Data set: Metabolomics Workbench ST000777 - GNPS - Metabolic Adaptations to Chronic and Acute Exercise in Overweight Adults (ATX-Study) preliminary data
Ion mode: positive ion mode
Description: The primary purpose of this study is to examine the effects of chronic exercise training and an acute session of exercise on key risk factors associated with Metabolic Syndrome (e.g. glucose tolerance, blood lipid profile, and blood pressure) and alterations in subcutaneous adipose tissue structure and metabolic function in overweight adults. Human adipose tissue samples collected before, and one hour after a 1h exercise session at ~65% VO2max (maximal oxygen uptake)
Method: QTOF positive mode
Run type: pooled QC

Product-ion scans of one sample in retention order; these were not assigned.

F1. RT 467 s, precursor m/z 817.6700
124.9992 45
184.0737 999
185.0781 323
186.0791 293
187.0824 83
759.5818 741
799.7047 171
813.6900 77

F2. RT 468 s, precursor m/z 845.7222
184.0733 190
787.6050 117
787.6704 999
845.7187 175

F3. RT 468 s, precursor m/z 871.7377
184.0741 180
812.5593 45
813.6833 999
871.7430 196

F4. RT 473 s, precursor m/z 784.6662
184.0733 416
236.2371 54
264.2686 187
586.5933 107
604.6028 437
622.6147 59
766.6559 999
784.6709 308

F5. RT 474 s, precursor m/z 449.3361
59.0626 491
366.2068 205
419.3248 50
449.3407 999

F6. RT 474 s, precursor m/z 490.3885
83.0898 64
100.1127 453
391.3008 64
490.3878 999

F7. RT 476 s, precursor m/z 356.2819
205.1049 154
227.1270 999
283.1717 706
356.2825 271

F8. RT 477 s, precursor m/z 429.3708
165.0937 999
166.0944 100
271.1581 256
341.0081 144

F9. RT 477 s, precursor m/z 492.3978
100.1107 109
102.1290 999
307.1091 383
363.1706 771
475.2973 48
492.4018 499

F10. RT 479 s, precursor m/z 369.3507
88.1186 90
95.0916 94
147.1121 39
161.1368 122
369.3546 999

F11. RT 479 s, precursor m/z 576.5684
177.1152 75
224.2419 58
233.1912 59
236.2395 264
254.2403 67
264.2737 46
277.2085 47
277.2285 12
447.2717 45
493.2751 31
559.3841 197
559.4072 25
576.5692 999

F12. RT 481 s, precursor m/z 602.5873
88.1150 304
89.0608 97
212.1176 298
236.2390 648
250.2511 216
262.2513 999
264.2697 333
280.2594 57
327.2923 124
329.2960 186
529.4897 354
567.4984 163
567.5222 407
567.5438 244
585.5336 330

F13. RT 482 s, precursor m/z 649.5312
59.0644 271
562.3925 372
630.6009 394
649.5221 999

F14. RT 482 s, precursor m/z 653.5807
59.0644 136
355.2887 142
356.2900 200
408.3318 160
548.4751 53
653.5841 999

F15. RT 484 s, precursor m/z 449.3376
59.0621 277
379.9356 21
449.3403 999

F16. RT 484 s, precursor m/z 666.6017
184.0702 42
252.2686 13
276.1345 21
311.2878 44
341.3129 23
369.3565 40
554.3393 29
593.5300 10
603.5881 92
621.6124 21
631.5134 10
631.5548 98
631.6057 31
648.6423 32
666.6058 999

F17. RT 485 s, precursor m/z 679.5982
59.0634 169
379.2802 40
380.2877 29
381.3116 13
382.3066 38
602.5357 24
662.5485 17
679.5942 999

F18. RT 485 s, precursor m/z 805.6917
143.1525 22
146.9815 9
184.0736 110
185.0745 35
186.0761 28
187.0864 14
386.2660 10
413.2736 134
414.2690 188
415.2682 61
490.2488 11
600.5153 25
622.4993 71
640.6100 26
745.5034 35
745.5805 14
746.4758 63
746.4999 21
746.5173 14
787.6710 22
801.6722 58
805.6933 999

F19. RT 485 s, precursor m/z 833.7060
184.0737 999
649.5037 44
650.5175 494
650.5386 77
650.6005 170
670.6950 156
671.6548 156
774.4954 120
774.5238 231
774.5634 480
774.5977 120
775.6415 48

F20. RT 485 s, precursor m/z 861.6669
124.9972 52
184.0699 105
678.6333 584
760.5949 341
802.6020 460
803.6816 438
803.7095 520
823.6852 266
824.6654 44
831.1633 45
831.6455 178
861.6788 999

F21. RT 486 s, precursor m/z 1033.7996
413.2660 283
641.4772 41
643.5237 999
1033.8120 256

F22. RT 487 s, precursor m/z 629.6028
123.1158 6
262.2521 18
263.2576 28
411.3378 23
412.3498 121
440.3949 12
629.6004 999

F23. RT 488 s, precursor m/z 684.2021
207.0318 54
281.0527 146
341.0138 115
355.0666 105
429.0890 475
684.2075 999

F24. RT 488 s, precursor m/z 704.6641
59.0607 131
184.0735 293
335.2131 19
336.2282 115
369.3638 20
370.3464 20
370.3682 20
599.5143 38
704.6713 999

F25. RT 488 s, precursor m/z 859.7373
184.0719 210
469.3207 50
800.5197 173
801.6918 999
801.7438 115
859.7422 486

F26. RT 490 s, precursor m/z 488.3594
89.0599 39
133.0826 119
321.2387 56
359.2034 72
359.2273 39
471.3301 528
471.3481 67
488.3609 999

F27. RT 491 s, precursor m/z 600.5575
133.0842 107
177.1104 43
313.2684 41
369.3521 53
383.3228 155
415.2566 624
439.3806 86
565.5177 999
565.5610 113
583.4412 192
583.4575 81
600.5569 150

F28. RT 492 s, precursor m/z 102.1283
58.0693 22
60.0473 250
60.0843 262
74.0975 11
102.1299 999

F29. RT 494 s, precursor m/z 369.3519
88.1147 136
135.1193 215
147.1156 192
197.1190 37
203.1882 75
327.0803 238
369.3572 999

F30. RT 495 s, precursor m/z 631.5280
630.5566 20
630.5903 162
631.3171 101
631.3757 182
631.3934 61
631.5161 445
631.5443 348
631.6086 999

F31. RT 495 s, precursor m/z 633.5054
411.3405 29
633.5117 999

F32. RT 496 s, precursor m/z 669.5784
59.0606 999
59.0696 899
279.1055 652

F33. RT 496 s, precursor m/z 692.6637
59.0610 72
369.3529 92
413.2636 129
692.6710 999

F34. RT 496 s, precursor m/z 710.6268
83.0884 22
88.1108 12
100.1140 92
100.1235 25
369.3461 201
710.6348 999

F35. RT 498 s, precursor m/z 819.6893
184.0722 999
185.0765 296
186.0780 321
187.0814 76
188.0902 42
429.2431 376
760.5493 182
761.5843 552
764.5784 73
801.6720 50
801.7009 62
815.6848 50
815.7150 168
816.7032 92
817.7054 105

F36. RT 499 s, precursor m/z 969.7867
59.0640 41
834.6631 71
838.6599 41
909.6086 11
952.7727 43
969.7864 999

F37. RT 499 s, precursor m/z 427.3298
162.9431 91
180.9574 41
222.0190 15
264.2680 82
376.3903 59
418.3185 104
427.3328 999

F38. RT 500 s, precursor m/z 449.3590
59.0622 999
419.3295 43

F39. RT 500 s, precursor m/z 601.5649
133.0843 19
177.1124 21
384.3295 8
415.2426 10
415.2670 14
416.2549 55
462.4309 15
472.3975 20
528.4836 186
601.5680 999

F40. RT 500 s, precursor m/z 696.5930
100.1120 53
147.1151 72
161.1305 54
275.1960 42
293.2225 87
367.3358 49
369.3510 764
381.3167 111
511.2427 483
567.2829 50
567.3171 184
579.5208 51
581.5407 995
623.3601 84
623.3758 304
636.5181 133
679.4380 477
679.5922 66
696.5909 999

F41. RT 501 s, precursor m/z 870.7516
184.0735 178
185.0764 36
264.2693 24
632.6190 44
783.5713 58
794.6921 69
810.6611 92
811.5515 34
812.6190 403
812.6572 90
812.6846 17
837.6767 17
838.7269 17
839.6570 26
870.7482 999

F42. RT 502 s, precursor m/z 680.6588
59.0628 44
369.3472 58
383.3147 45
439.2029 51
491.4073 57
495.2678 183
511.2448 49
512.2424 75
551.3224 163
575.4852 64
607.3912 264
662.6261 80
663.4524 999
680.6680 416

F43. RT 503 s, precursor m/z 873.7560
184.0721 222
786.6042 96
814.5796 100
815.7009 999
873.7679 85

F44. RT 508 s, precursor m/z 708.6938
59.0637 737
60.0634 82
88.1089 66
147.0824 85
277.2182 234
318.2105 250
413.2805 285
495.2697 390
519.4310 320
551.3425 247
593.5555 712
607.3951 432
607.4195 86
631.6321 176
649.6246 685
663.4562 843
691.4800 999

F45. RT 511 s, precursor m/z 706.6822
59.0644 62
155.1417 21
184.0741 55
337.2289 16
369.3546 38
370.3529 11
407.3161 34
409.3307 97
411.3493 51
435.3500 18
463.3817 30
489.3937 86
517.4204 26
517.4432 47
519.4259 50
545.4581 46
573.4793 20
573.4978 44
629.5388 53
630.6200 42
630.6414 21
648.6391 7
704.3462 7
706.6843 999

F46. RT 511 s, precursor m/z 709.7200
59.0633 24
88.1122 216
519.4119 93
604.5759 50
709.7169 999

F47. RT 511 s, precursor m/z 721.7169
59.0631 310
184.0737 255
185.0685 68
201.1672 48
236.2399 258
321.2047 225
369.3464 483
370.3595 710
580.5347 999
586.5806 122
604.5989 828
622.6108 242
661.5099 453
686.5567 176
721.7231 631

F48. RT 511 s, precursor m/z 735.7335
59.0640 14
88.1137 282
184.0742 26
262.2539 43
264.2748 13
282.2832 18
612.6100 18
618.6205 85
630.6205 191
636.6340 11
648.6351 86
718.5226 27
733.3930 18
735.7344 999

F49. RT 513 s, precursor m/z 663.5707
278.2893 130
279.2869 197
295.2258 103
296.2993 45
297.2962 90
369.3467 257
369.3599 158
439.2073 159
495.2479 41
495.2670 272
551.3234 418
607.3816 254
627.6363 98
645.6404 999
663.5764 585

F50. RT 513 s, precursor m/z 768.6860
88.1118 230
184.0745 363
283.2829 59
310.3120 613
311.3178 25
341.3040 39
361.2811 131
369.3521 41
579.5217 51
627.5271 197
627.5540 150
709.5179 159
709.5729 56
751.5576 77
768.6888 999

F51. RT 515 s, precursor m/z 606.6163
215.1248 19
266.2857 265
268.2986 21
284.2950 36
284.3021 22
294.2000 15
340.3632 94
571.3510 41
576.4634 41
588.6074 287
606.6151 999
